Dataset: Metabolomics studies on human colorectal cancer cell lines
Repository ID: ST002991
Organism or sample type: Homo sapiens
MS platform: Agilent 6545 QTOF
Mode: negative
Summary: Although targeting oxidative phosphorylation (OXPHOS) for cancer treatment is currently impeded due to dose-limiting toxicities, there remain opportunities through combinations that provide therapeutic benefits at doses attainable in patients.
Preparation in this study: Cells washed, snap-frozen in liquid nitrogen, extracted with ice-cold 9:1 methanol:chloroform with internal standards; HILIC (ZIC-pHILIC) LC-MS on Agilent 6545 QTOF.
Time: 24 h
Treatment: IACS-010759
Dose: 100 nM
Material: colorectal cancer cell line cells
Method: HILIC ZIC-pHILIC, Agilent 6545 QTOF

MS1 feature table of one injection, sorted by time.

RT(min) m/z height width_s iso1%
4.27 331.001 2.6e3 22 -
4.27 340.208 2.2e3 9 -
4.28 272.150 2.8e3 27 -
4.28 138.020 2.7e3 48 -
4.28 474.311 2.2e3 5 -
4.29 325.203 6.4e3 24 -
4.29 361.187 4.9e3 21 -
4.29 213.131 2.4e3 9 -
4.29 288.202 2.2e3 16 -
4.30 311.188 6.3e3 19 -
4.30 353.197 2.3e3 20 -
4.30 121.030 2.2e3 24 -
4.31 644.959 6.2e3 105 -
4.31 694.956 5.3e3 103 -
4.31 223.188 2.8e3 12 -
4.31 285.168 2.6e3 14 -
4.31 361.281 2.4e3 9 -
4.31 113.060 2.2e3 10 -
4.31 247.154 2.1e3 7 -
4.31 385.149 2.1e3 10 -
4.32 239.158 7.1e3 45 -
4.32 594.962 6.6e3 104 -
4.32 211.131 3.4e3 24 -
4.32 603.986 2.9e3 6 -
4.32 434.096 2.1e3 3 -
4.34 359.170 5.2e3 26 -
4.34 938.004 3.4e3 1511 -
4.34 241.107 3.4e3 28 -
4.34 295.002 2.7e3 16 -
4.34 199.114 2.6e3 11 -
4.35 444.996 4.2e3 7 -
4.35 339.221 3.6e3 11 -
4.35 480.334 2.9e3 7 -
4.35 361.208 2.7e3 11 -
4.35 421.251 2.6e3 6 -
4.35 480.970 2.5e3 49 -
4.35 842.561 2.4e3 4 -
4.35 433.068 2.4e3 15 -
4.35 321.168 2.1e3 12 -
4.36 271.190 7.3e3 14 -
4.36 258.189 6.7e3 25 -
4.36 271.210 4.3e3 14 -
4.36 375.203 2.9e3 22 -
4.36 205.125 2.8e3 16 -
4.36 343.172 2.6e3 21 -
4.37 430.244 6.6e3 12 45
4.37 603.960 6.0e3 739 -
4.37 240.100 4.0e3 12 -
4.37 269.162 3.3e3 5 -
4.37 281.267 2.4e3 11 -
4.37 264.159 2.3e3 14 -
4.38 120.053 6.4e3 39 -
4.38 199.097 5.4e3 22 -
4.38 430.269 3.6e3 12 -
4.38 894.942 3.5e3 149 -
4.38 257.162 3.1e3 4 -
4.38 262.145 2.6e3 27 -
4.38 842.550 2.5e3 4 -
4.38 307.167 2.2e3 13 -
4.38 437.284 2.1e3 9 -
4.39 235.189 7.7e3 12 20
4.39 213.112 5.2e3 40 -
4.39 225.110 3.9e3 22 -
4.39 171.102 3.1e3 34 -
4.40 255.159 7.3e3 16 -
4.40 317.160 6.6e3 18 -
4.40 205.108 6.1e3 15 -
4.40 225.089 5.0e3 22 -
4.40 301.125 3.1e3 18 -
4.40 644.987 2.6e3 7 -
4.40 321.164 2.6e3 12 -
4.40 380.999 2.6e3 18 -
4.40 270.168 2.2e3 11 -
4.41 299.179 4.9e3 19 -
4.41 317.186 3.8e3 14 -
4.41 223.188 2.5e3 21 -
4.43 255.179 3.5e3 18 -
4.43 435.105 2.4e3 32 -
4.43 112.028 2.4e3 34 -
4.44 400.269 3.9e3 10 -
4.45 315.180 7.2e3 20 -
4.45 315.201 3.8e3 20 -
4.46 311.172 8.4e3 9 -
4.46 120.053 6.1e3 5 -
4.46 267.159 5.0e3 31 -
4.46 155.071 4.8e3 12 -
4.46 603.985 3.1e3 12 -
4.46 183.102 2.6e3 16 -
4.47 291.156 2.6e3 9 -
4.48 444.997 5.0e3 7 -
4.48 247.459 3.0e3 7 -
4.48 375.197 2.4e3 14 -
4.48 153.091 2.2e3 7 -
4.49 189.112 9.0e3 7 -
4.49 189.130 4.5e3 7 -
4.49 271.152 3.3e3 20 -
4.50 129.055 8.5e3 8 -
4.50 257.194 5.6e3 7 -
4.50 175.097 5.1e3 14 -
4.50 416.228 4.4e3 11 -
